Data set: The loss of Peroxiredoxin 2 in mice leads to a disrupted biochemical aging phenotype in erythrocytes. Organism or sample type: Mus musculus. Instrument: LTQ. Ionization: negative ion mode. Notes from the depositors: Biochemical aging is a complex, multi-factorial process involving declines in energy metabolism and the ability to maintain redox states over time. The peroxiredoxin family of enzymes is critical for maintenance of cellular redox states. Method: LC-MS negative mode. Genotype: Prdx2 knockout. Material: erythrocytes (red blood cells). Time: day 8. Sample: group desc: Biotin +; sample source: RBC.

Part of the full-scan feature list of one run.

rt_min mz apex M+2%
0.08 332.8 1.4e3 -
0.09 222.2 1.7e3 -
0.09 294.7 1.5e3 -
0.12 330.7 1.5e3 -
0.14 300.8 2.0e3 -
0.23 120.3 2.6e3 -
0.24 259.0 1.3e3 -
0.27 316.7 1.3e3 -
0.29 316.3 1.8e3 -
0.29 332.3 1.4e3 -
0.30 202.2 1.3e3 -
0.31 244.6 2.1e3 -
0.33 285.3 1.3e3 -
0.36 251.0 1.9e3 -
0.39 244.2 1.3e3 -
0.40 120.3 3.2e3 -
0.43 316.4 1.7e3 -
0.43 295.1 1.3e3 -
0.46 194.9 5.3e3 -
0.46 300.6 2.0e3 -
0.46 222.4 1.4e3 -
0.47 194.2 1.4e3 -
0.53 342.9 3.3e3 -
0.53 442.8 1.5e3 -
0.54 324.9 2.7e3 -
0.54 342.6 2.6e3 -
0.54 552.8 2.1e3 -
0.54 572.9 2.0e3 -
0.55 796.5 3.4e3 -
0.55 287.0 3.2e3 -
0.55 805.1 2.9e3 -
0.55 604.8 2.4e3 -
0.55 946.6 2.0e3 -
0.55 154.1 2.9e3 -
0.55 279.2 1.9e3 -
0.56 432.8 7.9e3 10
0.56 399.1 1.5e3 -
0.56 280.4 1.3e3 -
0.57 191.1 1.4e4 -
0.57 352.9 1.4e4 -
0.57 371.0 1.4e4 -
0.57 291.0 6.0e3 -
0.57 309.0 5.6e3 29
0.57 334.9 4.4e3 -
0.57 285.0 3.5e3 -
0.57 636.5 3.2e3 -
0.57 538.5 3.2e3 -
0.57 376.9 2.9e3 -
0.57 556.7 2.3e3 -
0.57 422.1 1.9e3 -
0.57 286.4 1.4e3 -
0.57 376.4 1.4e3 -
0.58 522.1 9.6e3 -
0.58 275.0 5.1e3 -
0.58 579.1 2.5e3 -
0.58 483.0 1.6e3 -
0.58 468.6 2.4e3 -
0.58 270.3 1.4e3 -
0.59 460.4 1.3e4 -
0.59 338.1 7.9e3 -
0.59 302.7 1.6e3 -
0.59 382.1 1.5e3 -
0.60 558.4 7.7e3 -
0.60 478.6 7.0e3 -
0.60 576.4 4.8e3 -
0.60 402.9 4.6e3 -
0.60 451.8 4.4e3 -
0.60 533.7 2.7e3 -
0.60 674.4 2.6e3 -
0.60 456.0 2.5e3 -
0.60 680.7 2.5e3 -
0.60 261.2 2.1e3 -
0.60 588.4 1.8e3 -
0.60 717.7 1.7e3 -
0.60 329.5 1.3e3 -
0.60 751.9 1.3e3 -
0.61 269.0 1.6e4 -
0.61 366.8 1.6e4 -
0.61 289.1 1.3e4 -
0.61 684.4 1.2e4 -
0.61 117.1 1.2e4 -
0.61 259.1 1.0e4 -
0.61 562.3 6.5e3 -
0.61 484.8 6.3e3 -
0.61 529.8 4.9e3 -
0.61 582.5 4.7e3 -
0.61 627.5 3.7e3 -
0.61 552.6 3.4e3 -
0.61 220.6 3.0e3 -
0.61 260.4 2.8e3 -
0.61 791.1 2.5e3 -
0.61 650.1 2.5e3 -
0.61 619.7 2.3e3 -
0.61 502.5 2.1e3 -
0.61 553.9 2.0e3 -
0.61 438.9 2.0e3 -
0.61 693.1 1.9e3 -
0.61 651.9 1.8e3 -
0.61 446.9 1.6e3 -
0.61 272.2 1.6e3 -
